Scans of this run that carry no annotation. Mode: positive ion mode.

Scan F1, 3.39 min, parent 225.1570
M/Z	70.0653	109.0753	110.0821	111.0907	112.0927	225.1575
Int.	4	9	12	86	5	100

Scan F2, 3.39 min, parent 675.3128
M/Z	86.0968	197.1260	201.1202	215.1363	225.1199	231.0587	243.1304	293.1087	310.2077	340.1475	344.1412	409.1648	455.1717	473.1825	474.1852	558.2701	578.2725	586.2643
Int.	20	68	18	100	30	37	29	12	15	39	34	14	33	69	14	14	18	16

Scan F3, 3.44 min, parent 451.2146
M/Z	86.0961	120.0796	121.0830	175.0839	183.1119	201.1216	223.1048	229.1159	235.1050	236.1088	263.0997
Int.	23	100	8	6	5	13	22	15	63	9	8

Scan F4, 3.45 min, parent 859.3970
M/Z	227.0997	342.1261	343.1295	413.1995	441.1933	442.1976	510.1763	528.1888	529.1925	554.2779	599.2618	627.2560	628.2601	629.2600	673.3320	740.3394	741.3439	859.3946
Int.	18	80	15	18	45	9	9	26	9	14	12	100	35	8	19	46	17	21

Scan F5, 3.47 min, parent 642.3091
M/Z	86.0965	110.0703	143.1158	171.1114	185.1627	187.1066	201.1223	213.1576	229.1156	239.1102	270.1169	270.1787	328.1831	344.1411	371.1648	457.2246	527.2502	528.2587
Int.	34	21	100	79	25	20	12	15	36	31	68	63	29	13	36	14	16	17

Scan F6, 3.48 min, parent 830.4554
M/Z	129.1007	147.0723	201.1220	226.1164	229.1163	244.1255	270.1761	328.1814	343.1890	357.2118	388.2519	443.2106	503.2745	571.3039	666.3792	684.3824	685.3871	830.4509
Int.	22	8	15	8	37	32	12	10	7	9	16	13	10	14	12	26	20	100

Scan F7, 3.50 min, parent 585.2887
M/Z	72.0817	86.0968	110.0705	143.1164	144.1184	156.0752	171.1107	172.1151	185.1632	213.1573	229.1156	239.1112	257.1217	258.1260	270.1782	317.1061	413.2111	432.1307
Int.	10	20	21	100	8	70	64	8	25	8	7	16	65	11	33	8	14	9

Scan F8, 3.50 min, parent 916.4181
M/Z	227.1007	342.1259	343.1293	413.2004	441.1935	457.1521	528.1922	554.2753	567.1995	585.2114	627.2562	673.3313	684.2780	685.2808	740.3399	797.3618	798.3641	916.4182
Int.	18	100	17	17	54	20	19	25	16	18	62	17	92	28	35	53	25	76

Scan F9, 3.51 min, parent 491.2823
M/Z	70.0670	86.0959	120.0784	129.1013	159.0907	169.1315	183.1474	184.1492	197.1261	198.1311	211.1421	212.1501	213.1189	227.0996	295.1603	392.2146	393.2178	491.2881
Int.	18	19	9	16	12	49	100	18	65	12	52	10	16	9	23	38	13	11

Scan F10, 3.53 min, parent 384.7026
M/Z	70.0674	86.0970	110.0707	116.0686	120.0799	129.1008	138.0676	141.1000	157.0951	162.1018	166.0599	169.0984	207.1206	223.1527	235.1169	251.1455	332.1689	348.1976
Int.	26	34	81	23	82	47	15	21	13	14	49	13	33	32	100	15	34	19

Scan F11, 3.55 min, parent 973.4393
M/Z	227.1007	342.1267	441.1954	442.1971	457.1531	554.2802	567.1959	585.2081	666.2667	684.2762	685.2809	730.3574	797.3608	798.3613	799.3668	898.4048	899.4156	973.4404
Int.	15	62	36	11	12	18	14	19	17	100	39	16	82	28	11	19	12	79

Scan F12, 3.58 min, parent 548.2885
M/Z	86.0966	132.1010	156.1003	161.0906	171.0756	173.1273	189.0851	201.1214	202.1244	215.1361	219.1315	229.1164	258.1447	284.1587	312.1526	320.1795	330.1637	399.1860
Int.	5	7	6	16	6	4	21	100	13	5	22	29	4	9	10	11	10	7

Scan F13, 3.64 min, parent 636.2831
M/Z	70.0665	136.0756	169.1327	185.0904	197.1260	213.0851	213.1208	214.0877	247.1246	265.1158	266.1190	326.1697	344.1789	345.1796
Int.	5	9	8	19	10	47	10	6	12	29	4	5	100	22

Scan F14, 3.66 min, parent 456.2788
M/Z	70.0666	86.0969	125.0700	183.1476	184.1064	193.1317	195.0749	211.1416	212.1019	220.1436	221.1265	245.1843	249.1208	266.1479	308.1587	325.1839	342.2355	422.2252
Int.	29	41	47	100	44	33	71	42	41	58	80	36	31	92	89	51	40	67

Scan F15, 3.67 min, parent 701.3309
M/Z	169.1323	197.1263	229.1172	243.1324	245.0748	261.1430	324.1166	326.1685	327.1726	342.1270	395.1909	413.2001	423.1832	441.1944	457.2630	458.2646	570.2365	701.3296
Int.	100	61	21	42	61	20	36	67	20	63	37	26	24	43	97	28	29	21

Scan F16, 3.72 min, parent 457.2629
M/Z	86.0969	116.0695	141.1004	156.1017	185.0910	201.1213	202.1236	213.0862	229.1157	229.1521
Int.	17	17	4	6	6	100	10	5	21	7

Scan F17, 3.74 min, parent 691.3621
M/Z	143.1170	169.0959	199.1068	209.0902	227.1022	252.1326	268.1649	280.1274	295.1636	298.1368	351.2006	352.2027	369.2086	379.1946	380.1980	397.2068	510.2905	691.3618
Int.	43	20	18	24	17	59	27	14	17	47	100	24	16	55	13	43	25	33

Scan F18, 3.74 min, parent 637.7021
M/Z	70.0667	136.0751	169.1320	197.1273	213.1208	217.0800	227.0983	245.1116	246.1149	280.1642	294.1761	296.1925	298.1755	377.2156	380.1456	395.2203	397.2405	427.2526
Int.	6	18	11	33	7	6	6	100	19	10	6	7	14	10	6	8	9	8

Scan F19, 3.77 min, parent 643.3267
M/Z	70.0663	86.0968	136.0751	183.1477	184.1505	185.0536	203.0649	203.1375	211.1425	212.1460	231.0589	300.1898	301.1924	316.1488	344.1435	354.1644	413.2737	441.1948
Int.	7	16	11	59	7	5	11	18	45	8	16	100	21	5	15	6	4	14

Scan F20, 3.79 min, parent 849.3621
M/Z	216.0963	226.0813	229.1166	244.0912	245.0815	326.1330	343.1599	344.1462	358.1595	472.2017	507.2108	587.2280	588.2308	672.3142	700.3109	701.3150	846.3939	849.3613
Int.	27	8	14	100	13	8	67	29	9	28	10	48	15	11	34	13	9	31

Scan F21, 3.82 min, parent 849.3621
M/Z	201.1223	216.0973	226.0808	229.1161	244.0915	245.0785	263.1387	315.1648	343.1592	344.1454	358.1561	472.2017	507.2079	587.2274	588.2267	700.3138	701.3102	849.3623
Int.	12	31	8	12	100	16	9	10	63	26	10	20	11	35	9	27	9	16

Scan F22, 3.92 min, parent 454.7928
M/Z	70.0669	84.0822	86.0966	116.0699	129.1019	169.1320	185.1625	197.1279	198.1295	199.1786	211.1421	213.1582	240.1327	244.1641	310.2093	356.2151	398.2509	423.2950
Int.	14	11	25	38	96	95	18	100	11	17	20	33	52	17	54	11	11	12

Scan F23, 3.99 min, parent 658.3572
M/Z	70.0667	86.0980	120.0796	143.1153	159.0909	171.1486	175.1181	183.1115	183.1465	187.1448	199.1440	213.0853	215.1382	229.1203	357.2485	407.2307	425.2382	658.3583
Int.	8	22	7	11	13	11	9	8	9	15	11	11	13	7	11	8	11	100

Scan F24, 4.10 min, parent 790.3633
M/Z	173.1276	201.1228	316.1511	362.1024	413.1677	431.1208	431.1757	432.1824	475.1848	486.2170	487.2208	534.2222	544.2050	562.2157	563.2180	647.3080	657.2905	675.3020
Int.	33	32	16	22	25	23	100	22	14	67	22	32	51	71	16	15	21	40

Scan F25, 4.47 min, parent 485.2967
M/Z	84.0820	86.0979	120.0796	129.1018	130.0491	147.0756	199.1784	201.1226	209.0917	226.1182	244.1296	245.1327	253.1644	260.1642	270.1894	357.2097	366.2489	383.2785
Int.	25	72	16	100	30	38	17	19	30	38	40	15	46	19	23	16	15	27

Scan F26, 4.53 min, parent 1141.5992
M/Z	169.1332	229.1183	326.1706	328.1877	358.1638	441.1985	441.2707	457.2638	458.2674	570.3161	572.2902	685.3442	686.3495	701.3364	881.4673	882.4591	1010.5005	1141.5995
Int.	13	9	12	33	11	19	10	100	21	11	33	33	16	10	18	10	18	82

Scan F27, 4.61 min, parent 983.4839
M/Z	110.0720	225.0964	253.0909	257.1428	285.1365	340.1252	416.2276	531.2584	646.2902	677.3259	678.3249	705.3229	706.3228	824.3965	852.3845	853.3850	965.4647	983.4857
Int.	14	4	3	4	5	3	11	4	4	13	3	18	6	4	9	4	3	100

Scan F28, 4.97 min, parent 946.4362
M/Z	120.0801	261.1606	263.1013	276.1333	277.1197	334.1400	377.1835	405.1760	406.1792	490.2648	518.2603	519.2638	552.2422	665.3322	666.3346	780.3550	781.3590	946.4386
Int.	21	10	11	36	29	18	23	100	22	38	55	14	13	19	12	15	11	28

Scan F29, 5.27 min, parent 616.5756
M/Z	129.1026	331.9481	393.9688	413.9774	455.9872	475.9916	477.9896	540.0082	558.0169
Int.	17	11	24	16	23	25	67	100	24

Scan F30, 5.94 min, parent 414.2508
M/Z	169.0729	196.0825	203.1422	219.1744	220.1776	372.1510
Int.	11	20	12	100	18	5

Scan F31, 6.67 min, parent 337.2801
M/Z	110.0832	165.1367	193.1346	211.1448	223.2171	319.2726	320.2757
Int.	21	20	99	50	100	90	17

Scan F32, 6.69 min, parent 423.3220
M/Z	207.1855	267.2058	293.1858	311.1990	363.2990	405.3092	420.3241	421.3242	423.3212
Int.	12	8	12	5	13	8	6	8	100

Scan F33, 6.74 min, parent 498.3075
M/Z	120.9648	195.0009	195.0780	196.0847	217.0571	218.0649	303.2275	337.2715	338.2766	361.2780	377.2661	439.2232	457.2323	458.2357	473.2029
Int.	7	13	4	6	30	6	5	25	7	7	8	10	100	15	5

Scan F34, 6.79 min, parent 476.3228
M/Z	147.1148	149.1305	169.0714	184.0733	194.0660	195.0761	196.0821	197.0870	245.2273
Int.	6	4	32	12	19	34	100	13	5

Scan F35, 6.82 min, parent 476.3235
M/Z	95.0866	104.1076	124.9988	169.0708	170.0752	175.1481	184.0721	195.0745	196.0819	197.0824	245.2236	263.2376	308.2954	337.2690
Int.	6	5	7	38	7	7	11	39	100	7	4	5	20	6

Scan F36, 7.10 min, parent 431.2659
M/Z	147.0661	216.1467	217.1456	326.2241	327.2516	329.1978	337.1923	355.2499	356.2523	381.2297	404.2576	413.2549	414.2574	415.2563	431.2647
Int.	4	5	4	5	4	6	4	25	6	6	4	89	29	4	100

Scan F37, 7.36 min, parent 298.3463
M/Z	158.1889	184.2033	186.2220	298.3463
Int.	20	4	14	100

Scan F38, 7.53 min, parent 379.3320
M/Z	223.2147	249.1950	250.2006	267.2051	341.2062	377.3207	379.3322
Int.	22	10	3	10	3	4	100

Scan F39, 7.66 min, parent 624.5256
M/Z	323.2554	324.2588	325.2347	540.0056	622.0285
Int.	100	17	11	6	46

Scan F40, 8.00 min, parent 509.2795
M/Z	184.0737	240.0978	509.2784
Int.	25	11	100

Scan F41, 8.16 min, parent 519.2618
M/Z	184.0709	273.1801	274.1896	384.2461	519.2613
Int.	4	12	2	3	100

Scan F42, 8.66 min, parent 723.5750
M/Z	367.2817	368.2866	369.2967	379.2819	380.2847
Int.	48	10	8	100	23

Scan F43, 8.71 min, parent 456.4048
M/Z	85.0299	144.1033	295.3011	397.3338	456.4052
Int.	31	13	4	16	100

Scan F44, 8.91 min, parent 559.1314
M/Z	301.0624	357.0756	559.1312
Int.	4	4	100

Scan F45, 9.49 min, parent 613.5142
M/Z	223.0636	225.0433	285.0121	329.2418	330.2474	355.0693	359.0284	371.1024
Int.	10	8	13	100	26	17	6	4

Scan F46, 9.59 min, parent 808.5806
M/Z	146.9815	184.0724	207.9943	603.5497	625.5140	626.5187	626.5866	627.5341	749.5150	750.5126	750.5750	808.5764
Int.	25	100	15	7	16	9	16	6	17	14	12	26

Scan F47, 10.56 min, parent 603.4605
M/Z	558.5077	601.4528	601.5283	603.4601
Int.	6	9	77	100

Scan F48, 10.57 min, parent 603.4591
M/Z	200.9514	293.2095	557.4882	601.5282	603.4597
Int.	4	8	5	52	100

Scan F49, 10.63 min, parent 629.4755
M/Z	158.9635	291.1937	293.2106	629.4745
Int.	8	5	4	100

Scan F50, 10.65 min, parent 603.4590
M/Z	265.1752	601.4402	601.5262	603.4602
Int.	6	9	36	100

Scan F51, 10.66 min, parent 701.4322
M/Z	158.9654	226.9523	631.4927	698.4897	698.9886	699.4909	701.4311
Int.	5	8	13	11	11	13	100

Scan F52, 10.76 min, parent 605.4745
M/Z	200.9501	602.4540	602.5340	603.4551	603.5228	605.4759
Int.	2	4	10	8	3	100

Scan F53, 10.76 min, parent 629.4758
M/Z	291.1893	349.2469	629.4750
Int.	11	8	100

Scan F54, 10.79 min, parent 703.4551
M/Z	533.4171	633.5022	634.5157	701.4267	701.5389	701.5831	703.4518
Int.	5	17	9	9	9	14	100

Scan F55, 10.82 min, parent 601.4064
M/Z	90.9764	226.9505	533.4182	534.4207	599.4022
Int.	7	6	100	44	10

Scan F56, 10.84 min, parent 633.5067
M/Z	321.2397	631.4904	633.5072
Int.	6	100	84

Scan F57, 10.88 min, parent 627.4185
M/Z	559.4312	560.4394	561.4505	624.0306
Int.	100	32	7	8

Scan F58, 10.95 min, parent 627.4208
M/Z	293.2056	319.2263	339.2885	349.2405	559.4315	560.4388	624.0342
Int.	77	41	34	18	100	31	38

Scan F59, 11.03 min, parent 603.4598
M/Z	265.1785	601.5273	603.4602
Int.	3	6	100

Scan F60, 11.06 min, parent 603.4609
M/Z	265.1761	601.4822	601.5266	603.4594
Int.	6	9	9	100

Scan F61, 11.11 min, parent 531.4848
M/Z	531.4875
Int.	100

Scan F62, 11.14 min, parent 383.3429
M/Z	187.1224	188.1256	199.1218	200.1314	213.1368	368.3202	383.3421
Int.	48	7	4	4	4	8	100

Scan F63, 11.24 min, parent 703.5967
M/Z	195.1817	209.2051	228.1493	339.2943	497.2797	535.4364	591.4798	633.4968	635.5146	637.4814	645.3680	646.3655	647.3667	701.4265	701.5845	703.6024
Int.	8	6	12	5	6	18	9	7	7	8	55	13	6	6	10	100

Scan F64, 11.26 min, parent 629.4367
M/Z	90.9774	321.2401	560.5000	561.4483	562.4542	563.4547
Int.	6	7	5	100	45	8

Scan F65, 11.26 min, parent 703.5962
M/Z	365.3173	421.3482	591.4644	592.4759	633.5085	635.5231	636.5206	645.3682	703.5999
Int.	5	6	6	7	12	12	5	8	100

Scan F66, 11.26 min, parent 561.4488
M/Z	558.5056	559.1258	559.5150	561.4496
Int.	6	6	34	100

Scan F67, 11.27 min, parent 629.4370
M/Z	90.9773	561.4495	562.4514	563.4534
Int.	6	100	33	8

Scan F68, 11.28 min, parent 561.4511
M/Z	559.1346	559.4240	559.5221	561.4491
Int.	3	4	14	100

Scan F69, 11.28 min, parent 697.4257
M/Z	561.4484	562.4544	563.4587
Int.	100	57	15

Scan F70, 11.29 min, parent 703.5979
M/Z	209.2001	339.2867	561.4492	591.4767	701.4343	703.5992
Int.	6	6	7	9	8	100

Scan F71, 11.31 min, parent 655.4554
M/Z	321.2415	339.2914	377.2705	587.4638	588.4681	589.4753
Int.	11	7	6	100	34	14

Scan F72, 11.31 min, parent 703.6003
M/Z	209.2030	700.5870	701.4205	703.5965
Int.	13	5	6	100

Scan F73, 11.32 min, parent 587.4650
M/Z	587.4651	587.5445
Int.	100	20

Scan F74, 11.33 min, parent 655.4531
M/Z	321.2394	587.4651	588.4697	589.4713
Int.	6	100	43	9

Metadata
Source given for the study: food metagenome
Acquired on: maXis
Sample: material: ground meat; strain: conventional ground beef; method: C18 RP-UHPLC, positive ESI, maXis Impact; extract: ethanol-water (19:1)
Project: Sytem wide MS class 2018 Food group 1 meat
